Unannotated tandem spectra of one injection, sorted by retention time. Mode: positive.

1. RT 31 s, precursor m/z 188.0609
ions <- data.frame(mz = c(91.9539, 97.9649, 100.9933, 128.9478, 144.1030, 159.9664, 163.9426, 181.9318, 181.9539, 185.9217, 188.0608),
  intensity = c(17, 20, 23, 21, 29, 27, 62, 23, 100, 19, 85))

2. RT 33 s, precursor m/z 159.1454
ions <- data.frame(mz = c(85.0485, 90.9500, 96.0119, 97.9696, 100.0759, 113.0375, 113.1085, 113.9648, 114.9710, 116.9835, 117.0555, 124.9674, 125.0013, 128.9515, 130.9451, 131.9728, 140.9653, 142.1200, 143.0128, 143.1254, 143.9835, 144.0624, 153.9587),
  intensity = c(24, 32, 24, 24, 28, 25, 17, 19, 64, 25, 25, 21, 28, 39, 32, 19, 29, 100, 25, 22, 33, 15, 76))

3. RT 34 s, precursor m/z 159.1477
ions <- data.frame(mz = c(100.0783, 106.9927, 114.9704, 117.9634, 119.0660, 125.0057, 127.0138, 128.9526, 130.9799, 138.0042, 142.1241, 159.1505),
  intensity = c(7, 7, 7, 7, 7, 18, 11, 9, 5, 11, 36, 100))

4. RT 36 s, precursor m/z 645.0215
ions <- data.frame(mz = c(82.9462, 158.9769, 266.9951, 278.8623, 279.0124, 305.8223, 318.8353, 356.9917, 375.1486, 398.7921, 509.0236, 526.0021, 538.0629, 544.4080, 577.1398, 583.9902, 641.5065, 645.0151),
  intensity = c(19, 23, 31, 30, 23, 30, 16, 21, 30, 30, 17, 19, 22, 23, 26, 16, 64, 100))

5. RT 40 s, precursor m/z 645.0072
ions <- data.frame(mz = c(176.8973, 330.9135, 372.8482, 373.8250, 380.8171, 400.8244, 494.5130, 536.9386, 573.3671, 574.9283, 584.0032, 600.9831, 602.0029, 641.0040, 642.2538, 645.0123),
  intensity = c(24, 16, 22, 16, 45, 17, 21, 15, 22, 15, 16, 18, 18, 13, 17, 100))

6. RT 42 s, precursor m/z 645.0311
ions <- data.frame(mz = c(163.1500, 326.9135, 372.0387, 376.1250, 384.8013, 421.3321, 441.4635, 446.0340, 482.8873, 503.6580, 513.0869, 543.0300, 574.8494, 574.9520, 597.1209, 602.6874, 623.7050, 640.5132),
  intensity = c(89, 70, 37, 54, 50, 50, 56, 43, 61, 41, 43, 43, 74, 46, 35, 63, 100, 41))

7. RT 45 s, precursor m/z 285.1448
ions <- data.frame(mz = c(122.0989, 124.0734, 133.0935, 138.0560, 139.0682, 149.0727, 150.0495, 163.1394, 165.1228, 170.0808, 174.0331, 197.0945, 200.0201, 209.0874, 224.1176, 226.1362, 239.1077, 241.0834, 265.2414, 267.9470, 273.0145, 282.8372, 285.1416),
  intensity = c(10, 8, 6, 7, 8, 7, 7, 7, 5, 7, 10, 23, 7, 6, 9, 10, 7, 16, 10, 5, 6, 5, 100))

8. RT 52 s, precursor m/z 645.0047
ions <- data.frame(mz = c(242.0065, 263.8775, 335.2191, 338.0139, 494.9981, 495.5991, 543.3799, 551.4411, 563.6971, 582.0585, 614.3541, 622.0422, 627.7538, 641.0161, 641.4946),
  intensity = c(46, 54, 42, 100, 34, 56, 42, 48, 46, 52, 58, 38, 34, 58, 66))

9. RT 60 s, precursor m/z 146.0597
ions <- data.frame(mz = c(113.0377, 128.9475, 134.0343, 146.0578),
  intensity = c(9, 5, 10, 100))

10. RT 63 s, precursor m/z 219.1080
ions <- data.frame(mz = c(101.0017, 130.0477, 132.9573, 153.0529, 157.9364, 160.0021, 170.9999, 173.1934, 176.9856, 184.1244, 190.9570, 194.9917, 196.9577, 205.0147, 217.1042, 219.1096),
  intensity = c(24, 24, 19, 23, 18, 21, 30, 15, 24, 23, 23, 20, 19, 18, 72, 100))

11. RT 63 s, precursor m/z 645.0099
ions <- data.frame(mz = c(185.9510, 314.0704, 417.1624, 442.8801, 494.8022, 498.5551, 527.9054, 535.9214, 579.8646, 588.0247, 593.0447, 598.1537, 605.1216, 628.8282, 636.6673),
  intensity = c(85, 89, 74, 89, 70, 67, 100, 78, 74, 59, 78, 70, 59, 82, 59))

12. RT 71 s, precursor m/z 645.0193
ions <- data.frame(mz = c(174.9686, 288.9099, 290.9183, 329.9171, 413.6989, 425.9054, 453.1555, 489.3336, 510.9470, 526.4438, 527.9856, 576.7797, 580.7820, 584.0746, 586.2241, 592.9388, 617.7606, 631.0653, 637.9573, 641.5027, 642.0088, 645.0104),
  intensity = c(22, 25, 28, 25, 35, 38, 25, 27, 20, 27, 31, 22, 22, 23, 22, 18, 26, 17, 22, 59, 22, 100))

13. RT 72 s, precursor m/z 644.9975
ions <- data.frame(mz = c(130.0526, 179.9538, 311.9380, 355.9158, 360.9965, 363.0179, 389.8090, 391.9022, 417.9170, 443.4858, 455.9762, 464.3617, 468.7696, 490.0385, 498.8254, 549.7961, 560.2321, 563.0606, 642.9890),
  intensity = c(46, 100, 84, 78, 62, 49, 57, 54, 51, 54, 62, 57, 95, 51, 68, 81, 65, 95, 59))

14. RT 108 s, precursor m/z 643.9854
ions <- data.frame(mz = c(186.9606, 245.9410, 330.0282, 405.0252, 410.9776, 441.0597, 458.0376, 476.8567, 493.3070, 515.5517, 529.4697, 541.9970, 553.7245, 556.9296, 564.8525, 578.7364, 582.0061, 594.0352, 640.6602),
  intensity = c(62, 84, 89, 51, 54, 100, 65, 65, 73, 57, 73, 57, 43, 57, 46, 46, 43, 89, 49))

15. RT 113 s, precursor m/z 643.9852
ions <- data.frame(mz = c(287.9437, 312.9882, 383.3519, 404.9484, 422.8034, 449.9781, 539.1756, 541.8017, 553.9666, 637.9757, 640.9967, 641.5042),
  intensity = c(34, 42, 78, 70, 48, 44, 42, 38, 70, 48, 100, 100))

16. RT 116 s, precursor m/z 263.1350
ions <- data.frame(mz = c(126.0438, 129.8906, 137.0409, 158.9240, 175.0466, 182.9152, 187.0139, 193.0607, 235.0098, 261.1300, 263.1358),
  intensity = c(1, 1, 1, 1, 1, 1, 1, 2, 1, 100, 22))

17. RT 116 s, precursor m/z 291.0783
ions <- data.frame(mz = c(131.9733, 165.0466, 170.0114, 177.0061, 195.0517, 196.0502, 199.9469, 204.0049, 207.0526, 208.9696, 221.0700, 231.0824, 232.0862, 240.9974, 251.0806, 256.9350, 262.0403, 271.1778, 274.9873, 286.0087, 289.0885, 289.1804, 289.2047, 291.0746),
  intensity = c(7, 10, 10, 7, 9, 6, 7, 7, 13, 7, 18, 14, 6, 9, 7, 9, 7, 7, 6, 5, 100, 5, 6, 43))

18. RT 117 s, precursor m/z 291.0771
ions <- data.frame(mz = c(159.0270, 163.0275, 174.9603, 177.0399, 195.0599, 203.0475, 215.0798, 247.0462, 248.0312, 288.8048, 289.0906),
  intensity = c(6, 6, 8, 6, 6, 5, 7, 6, 5, 4, 100))

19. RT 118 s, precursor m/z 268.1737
ions <- data.frame(mz = c(89.0607, 89.1093, 103.0401, 104.0804, 120.0774, 137.0381, 137.0594, 138.0630, 139.0681, 149.1313, 179.0692, 196.0918, 207.1192, 221.0962, 235.1080, 250.1431, 251.1495, 253.1308, 256.9345, 268.1726),
  intensity = c(6, 5, 20, 6, 9, 6, 100, 6, 8, 6, 20, 11, 21, 4, 6, 60, 24, 76, 5, 11))

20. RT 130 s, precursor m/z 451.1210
ions <- data.frame(mz = c(85.0292, 106.0900, 133.1043, 147.1141, 169.0191, 169.9449, 169.9868, 171.0298, 171.1432, 180.0605, 245.1247, 248.9098, 255.2376, 267.0577, 296.9640, 312.9371, 331.1795, 346.9896, 374.2184, 385.1487, 399.9278, 400.8916, 403.0294, 409.0297, 435.1827, 449.1102, 449.1792, 451.1244),
  intensity = c(6, 7, 5, 3, 4, 4, 4, 4, 3, 7, 4, 5, 4, 5, 5, 4, 6, 4, 5, 4, 4, 3, 5, 5, 9, 5, 4, 100))

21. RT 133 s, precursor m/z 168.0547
ions <- data.frame(mz = c(84.9604, 86.1137, 102.9662, 113.0360, 117.0475, 119.0014, 122.0388, 126.0410, 127.0476, 132.8689, 133.0336, 135.0477, 136.9797, 139.0508, 143.9887, 147.0387, 148.0587, 149.0261, 149.0930, 150.9963, 151.0355, 151.0922, 155.0464, 161.0162, 162.0090, 168.0545),
  intensity = c(4, 1, 2, 2, 2, 2, 2, 4, 2, 3, 1, 2, 1, 3, 2, 1, 6, 1, 2, 1, 2, 2, 10, 2, 2, 100))

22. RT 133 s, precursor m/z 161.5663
ions <- data.frame(mz = c(82.0182, 89.0605, 91.0236, 100.9895, 113.0360, 118.0407, 119.0024, 119.0801, 124.9898, 126.0441, 127.0056, 135.0477, 137.0038, 139.0516, 139.9838, 140.0504, 142.9992, 148.0583, 151.0270, 155.0223),
  intensity = c(7, 5, 7, 14, 8, 9, 24, 6, 6, 42, 8, 14, 6, 95, 7, 7, 8, 100, 6, 7))

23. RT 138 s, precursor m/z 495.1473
ions <- data.frame(mz = c(133.0863, 136.0829, 215.0728, 233.1557, 233.2255, 253.0992, 265.0973, 267.0619, 307.0128, 320.8504, 347.1635, 353.1226, 374.2523, 375.2029, 393.0670, 407.7597, 413.9372, 416.1959, 420.2345, 444.0520, 474.9498, 475.0681, 488.9897, 491.0702, 492.0912, 493.0985, 493.2101, 495.1481),
  intensity = c(2, 3, 3, 2, 2, 2, 2, 2, 2, 3, 5, 2, 3, 11, 2, 2, 3, 2, 2, 4, 2, 2, 2, 3, 2, 2, 5, 100))

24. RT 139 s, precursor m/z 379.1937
ions <- data.frame(mz = c(79.0510, 118.0645, 119.9255, 136.0702, 171.0304, 189.0001, 205.0191, 207.0210, 228.9686, 251.0931, 269.9465, 272.9508, 281.9433, 282.0812, 283.0506, 285.0117, 301.1304, 354.9002, 368.9080, 377.1478, 377.1882, 379.1923),
  intensity = c(8, 7, 5, 8, 7, 5, 11, 8, 8, 10, 6, 9, 7, 7, 6, 7, 7, 6, 6, 37, 10, 100))

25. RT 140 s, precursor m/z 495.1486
ions <- data.frame(mz = c(142.9401, 158.1259, 221.0762, 223.0250, 228.9994, 239.0797, 242.0494, 265.1075, 287.1420, 301.0397, 301.1059, 307.0278, 315.9324, 341.2819, 342.1503, 353.0941, 375.1713, 375.2014, 376.1554, 387.1959, 406.0352, 426.1544, 455.8207, 457.0175, 465.8511, 472.0621, 492.1902, 495.1488),
  intensity = c(1, 1, 1, 1, 1, 2, 2, 1, 1, 2, 1, 2, 1, 1, 1, 1, 2, 10, 1, 1, 2, 1, 1, 2, 1, 1, 1, 100))

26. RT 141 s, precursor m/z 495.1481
ions <- data.frame(mz = c(141.9583, 142.9411, 167.0780, 170.0882, 183.0786, 254.0536, 270.0578, 273.1754, 284.1097, 294.0972, 319.0666, 321.8076, 330.9585, 332.1734, 338.0968, 349.1824, 353.1494, 371.1554, 375.2015, 384.0365, 411.9327, 445.6687, 459.7467, 479.2327, 493.1182, 495.1514),
  intensity = c(3, 4, 4, 5, 8, 2, 5, 3, 3, 8, 4, 2, 4, 4, 2, 3, 3, 2, 13, 3, 4, 5, 3, 2, 3, 100))

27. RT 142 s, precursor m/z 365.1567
ions <- data.frame(mz = c(117.0043, 149.0258, 182.0317, 237.0033, 246.8000, 261.1226, 285.0655, 305.0606, 305.1468, 321.1375, 363.0646, 363.1624, 365.1566),
  intensity = c(1, 1, 1, 1, 1, 1, 1, 1, 2, 1, 3, 86, 100))

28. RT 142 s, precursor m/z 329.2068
ions <- data.frame(mz = c(87.0445, 89.0600, 90.0635, 91.0637, 107.0708, 131.0710, 133.0857, 134.0885, 135.0959, 151.0989, 177.1118, 178.1140, 195.1210, 221.1397, 239.1476, 240.1533, 265.1655, 283.1738, 284.1791, 309.1858, 327.2014, 329.2080),
  intensity = c(3, 92, 6, 2, 3, 2, 100, 10, 2, 2, 43, 4, 3, 8, 7, 2, 2, 8, 2, 1, 93, 3))

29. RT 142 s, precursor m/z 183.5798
ions <- data.frame(mz = c(83.0121, 91.0232, 113.9620, 115.9819, 117.0396, 119.0006, 124.9901, 126.0439, 127.0365, 127.0465, 131.9688, 135.0480, 139.0514, 141.0381, 145.0217, 148.0569, 149.0596, 157.0074, 159.9692, 161.0143, 161.0650, 162.0655, 163.0284, 163.0590, 177.0480, 179.9734, 181.0335, 181.0577),
  intensity = c(4, 5, 4, 10, 9, 4, 6, 30, 5, 6, 5, 11, 48, 5, 11, 37, 9, 5, 8, 7, 100, 7, 28, 6, 4, 4, 4, 6))

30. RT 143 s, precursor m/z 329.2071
ions <- data.frame(mz = c(87.0442, 89.0597, 90.0635, 91.0762, 107.0703, 131.0706, 133.0856, 134.0894, 135.0936, 151.0966, 177.1121, 178.1154, 179.1172, 195.1216, 221.1367, 222.1404, 239.1489, 240.1545, 283.1743, 284.1755, 327.2013, 329.2052),
  intensity = c(2, 88, 6, 1, 4, 1, 100, 9, 2, 1, 44, 6, 1, 3, 7, 2, 6, 2, 7, 2, 89, 5))

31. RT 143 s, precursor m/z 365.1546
ions <- data.frame(mz = c(305.1569, 306.1612, 363.0804, 363.1618, 365.1579),
  intensity = c(14, 2, 1, 100, 25))

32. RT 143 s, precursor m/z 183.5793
ions <- data.frame(mz = c(91.0178, 91.0319, 96.9948, 97.9684, 113.0349, 115.0300, 115.9797, 117.0409, 124.9965, 126.0445, 127.0606, 131.9796, 137.0132, 139.0504, 141.0467, 141.9583, 143.9967, 145.0183, 148.0571, 159.9733, 160.9653, 161.0135, 161.0638, 162.0646, 163.0285, 174.0691, 174.9804, 181.0390),
  intensity = c(5, 7, 6, 7, 5, 6, 5, 6, 3, 29, 6, 3, 4, 54, 6, 5, 5, 7, 41, 12, 4, 14, 100, 5, 25, 7, 5, 15))

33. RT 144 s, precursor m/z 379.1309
ions <- data.frame(mz = c(79.0563, 124.9973, 142.0484, 146.1257, 156.0790, 163.0305, 164.0289, 164.0509, 189.0422, 201.1460, 205.0373, 207.0549, 211.0593, 218.0543, 233.0718, 247.0837, 249.0473, 266.0134, 277.0947, 287.9526, 292.0561, 309.0074, 317.0923, 319.1350, 320.1337, 321.1215, 377.1410, 379.1306),
  intensity = c(3, 3, 2, 3, 4, 4, 3, 3, 3, 3, 3, 5, 3, 3, 3, 2, 2, 3, 10, 3, 4, 3, 3, 11, 3, 8, 46, 100))

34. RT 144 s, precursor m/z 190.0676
ions <- data.frame(mz = c(97.9683, 104.0308, 107.0884, 139.0479, 142.9518, 146.0396, 148.0561, 159.0308, 161.0649, 163.0366, 165.9877, 167.9734, 181.0422, 190.0666),
  intensity = c(3, 3, 2, 6, 3, 3, 5, 3, 18, 4, 3, 6, 3, 100))

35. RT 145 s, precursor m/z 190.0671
ions <- data.frame(mz = c(84.9621, 87.0202, 98.9594, 116.9631, 126.0419, 129.0900, 130.0041, 147.9340, 148.0455, 150.9943, 161.0632, 163.0303, 164.0505, 190.0680),
  intensity = c(4, 4, 3, 4, 14, 4, 4, 5, 5, 3, 21, 3, 6, 100))

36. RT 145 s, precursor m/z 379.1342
ions <- data.frame(mz = c(115.9614, 117.0693, 159.0318, 163.0272, 173.0837, 181.0378, 191.0488, 195.0089, 203.0614, 225.0697, 247.0887, 251.0853, 259.1176, 260.9620, 261.1337, 265.1019, 295.1064, 316.9436, 317.1729, 319.1413, 320.1337, 321.1208, 331.2096, 333.9568, 355.1996, 377.0438, 377.1411, 379.1318),
  intensity = c(2, 1, 1, 1, 2, 4, 1, 1, 1, 1, 1, 2, 1, 1, 3, 3, 3, 2, 1, 12, 5, 3, 2, 2, 2, 2, 100, 30))

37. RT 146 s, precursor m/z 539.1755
ions <- data.frame(mz = c(109.1033, 125.0022, 167.0120, 170.0807, 195.0304, 195.0592, 200.9796, 229.0752, 237.0686, 265.1000, 267.1574, 271.0864, 309.1198, 331.1817, 369.9706, 371.0523, 380.9993, 419.2287, 427.2543, 435.2090, 437.2316, 439.2441, 460.3168, 470.7838, 503.2263, 537.0703, 537.1956, 539.1713),
  intensity = c(2, 3, 2, 2, 2, 3, 3, 2, 3, 2, 2, 2, 3, 2, 3, 2, 2, 10, 2, 2, 4, 3, 3, 4, 3, 2, 2, 100))

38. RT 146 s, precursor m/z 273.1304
ions <- data.frame(mz = c(97.0999, 115.0208, 129.0707, 147.0717, 154.9962, 163.0013, 201.1660, 215.9276, 242.9335, 249.1089, 258.9115, 271.2909, 273.1328),
  intensity = c(6, 6, 7, 5, 4, 8, 6, 7, 5, 5, 7, 7, 100))

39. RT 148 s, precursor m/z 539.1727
ions <- data.frame(mz = c(155.0652, 160.0608, 177.1088, 189.1671, 204.1366, 206.9692, 218.0112, 222.1242, 239.0865, 244.1457, 317.0694, 325.1252, 351.1733, 367.0579, 398.8659, 419.2278, 420.2273, 427.2370, 434.1997, 437.2286, 438.2171, 461.2438, 469.9931, 487.0729, 522.4072, 523.2630, 537.0431, 539.1743),
  intensity = c(4, 4, 5, 5, 4, 4, 3, 4, 5, 5, 4, 4, 4, 4, 4, 13, 4, 7, 4, 4, 4, 5, 4, 4, 4, 8, 4, 100))

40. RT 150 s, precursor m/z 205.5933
ions <- data.frame(mz = c(117.0406, 126.0431, 129.1606, 138.0448, 139.0501, 145.0179, 148.0544, 154.0573, 161.0120, 161.0645, 163.0267, 165.0936, 174.0721, 177.0414, 181.0383, 183.0772, 184.0822, 189.0432, 190.0459),
  intensity = c(4, 5, 4, 4, 18, 14, 6, 4, 4, 100, 22, 5, 16, 5, 13, 99, 7, 11, 4))

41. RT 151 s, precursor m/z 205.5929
ions <- data.frame(mz = c(100.9913, 103.9130, 107.0614, 126.0431, 135.0464, 139.0516, 145.0161, 146.0155, 148.0564, 152.0562, 156.9482, 160.0548, 161.0657, 163.0263, 164.0314, 171.0351, 174.0768, 181.0375, 182.0156, 183.0430, 183.0776, 184.0871, 203.0188),
  intensity = c(4, 3, 3, 5, 2, 21, 8, 3, 9, 4, 2, 3, 73, 22, 5, 2, 4, 24, 2, 4, 100, 4, 3))

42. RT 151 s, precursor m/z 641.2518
ions <- data.frame(mz = c(87.0469, 89.0596, 133.0858, 134.0894, 156.0101, 177.1135, 221.1396, 265.1613, 271.0306, 272.0315, 273.0238, 283.1748, 327.1957, 328.2020, 371.2269, 372.2296, 373.2339),
  intensity = c(1, 15, 21, 1, 8, 11, 3, 2, 15, 2, 1, 1, 2, 1, 100, 19, 4))

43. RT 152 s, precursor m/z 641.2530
ions <- data.frame(mz = c(89.0601, 133.0858, 134.0887, 156.0111, 158.0072, 177.1124, 178.1132, 221.1393, 265.1603, 271.0328, 272.0368, 283.1692, 327.1949, 371.2266, 372.2303, 373.2381),
  intensity = c(15, 24, 2, 10, 1, 13, 1, 3, 1, 13, 1, 1, 2, 100, 18, 3))

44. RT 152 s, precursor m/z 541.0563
ions <- data.frame(mz = c(92.0508, 108.0439, 116.0265, 156.0113, 157.0135, 158.0114, 271.0315, 272.0335, 273.0289, 459.2863),
  intensity = c(2, 2, 3, 53, 4, 1, 100, 13, 8, 1))

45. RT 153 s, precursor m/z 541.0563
ions <- data.frame(mz = c(108.0438, 116.0286, 133.0873, 156.0110, 157.0139, 158.0072, 271.0313, 272.0345, 273.0285, 459.2808),
  intensity = c(2, 3, 2, 47, 5, 1, 100, 14, 11, 3))

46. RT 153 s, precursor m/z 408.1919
ions <- data.frame(mz = c(349.1824, 350.1854, 408.1914),
  intensity = c(61, 10, 100))

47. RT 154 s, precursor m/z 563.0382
ions <- data.frame(mz = c(93.0682, 135.1143, 156.0031, 231.0556, 242.0548, 243.1208, 271.0339, 291.0883, 293.0124, 293.1015, 294.0148, 295.0086, 311.0224, 312.0215, 328.9942, 344.9966, 352.9870, 370.9412, 412.0911, 447.0981, 481.2610, 482.2668, 483.2604, 487.0580, 514.8798, 523.2438, 525.1882, 531.5387),
  intensity = c(2, 2, 2, 2, 2, 2, 5, 2, 100, 5, 17, 4, 5, 3, 2, 3, 2, 2, 2, 2, 57, 17, 4, 2, 2, 2, 2, 2))

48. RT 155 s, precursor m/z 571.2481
ions <- data.frame(mz = c(217.1602, 274.9223, 299.1460, 306.9669, 320.0347, 337.2025, 340.1364, 340.8640, 376.9950, 382.0447, 382.3837, 449.8224, 472.2655, 475.0764, 481.2610, 482.2499, 487.2458, 495.2039, 513.1201, 514.2086, 523.0860, 529.3209, 533.0786, 551.2815, 554.2393, 569.2261, 569.2874, 571.2479),
  intensity = c(9, 7, 11, 9, 10, 8, 10, 13, 8, 9, 8, 9, 7, 10, 58, 17, 9, 7, 8, 9, 7, 8, 7, 8, 7, 16, 21, 100))

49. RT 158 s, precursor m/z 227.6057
ions <- data.frame(mz = c(126.0439, 135.0492, 137.0403, 139.0532, 145.0185, 152.0589, 153.0624, 161.0644, 163.0282, 174.0752, 181.0414, 183.0777, 189.0432, 196.0868, 205.0394, 205.0910, 207.0534, 221.0714, 225.0661),
  intensity = c(7, 4, 4, 4, 19, 16, 4, 29, 28, 7, 9, 62, 13, 5, 6, 100, 47, 5, 22))

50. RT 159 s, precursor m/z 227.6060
ions <- data.frame(mz = c(89.0597, 124.9380, 139.0493, 141.0919, 145.0157, 148.0572, 151.0309, 161.0192, 161.0659, 163.0260, 174.0675, 177.0439, 181.0220, 181.0453, 183.0753, 184.0791, 189.0437, 191.0407, 204.0693, 205.0903, 205.9687, 206.0919, 206.9329, 207.0130, 207.0524, 207.0880, 208.0544, 225.0661),
  intensity = c(4, 3, 14, 6, 10, 9, 4, 5, 42, 11, 3, 4, 3, 7, 37, 6, 15, 3, 3, 100, 4, 4, 5, 4, 21, 4, 8, 8))

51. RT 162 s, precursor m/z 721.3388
ions <- data.frame(mz = c(230.1335, 264.9935, 280.8488, 303.1157, 305.1573, 313.1851, 323.0684, 331.1754, 349.1768, 395.1640, 411.4567, 412.1350, 419.1860, 438.2411, 453.9075, 454.8911, 463.2528, 517.2151, 518.9487, 541.2514, 569.3162, 591.0269, 608.5262, 613.7623, 616.3011, 639.3636, 719.1624, 721.3392),
  intensity = c(7, 17, 8, 7, 13, 8, 7, 8, 6, 10, 7, 6, 7, 7, 6, 7, 6, 7, 7, 7, 10, 10, 9, 6, 8, 7, 7, 100))

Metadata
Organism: Homo sapiens
Acquired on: maXis
Study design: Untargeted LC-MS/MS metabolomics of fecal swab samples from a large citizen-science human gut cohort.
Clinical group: unhealthy (not otherwise specified)
Material: feces
Extract: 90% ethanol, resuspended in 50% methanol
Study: AmericanGut3K dataset
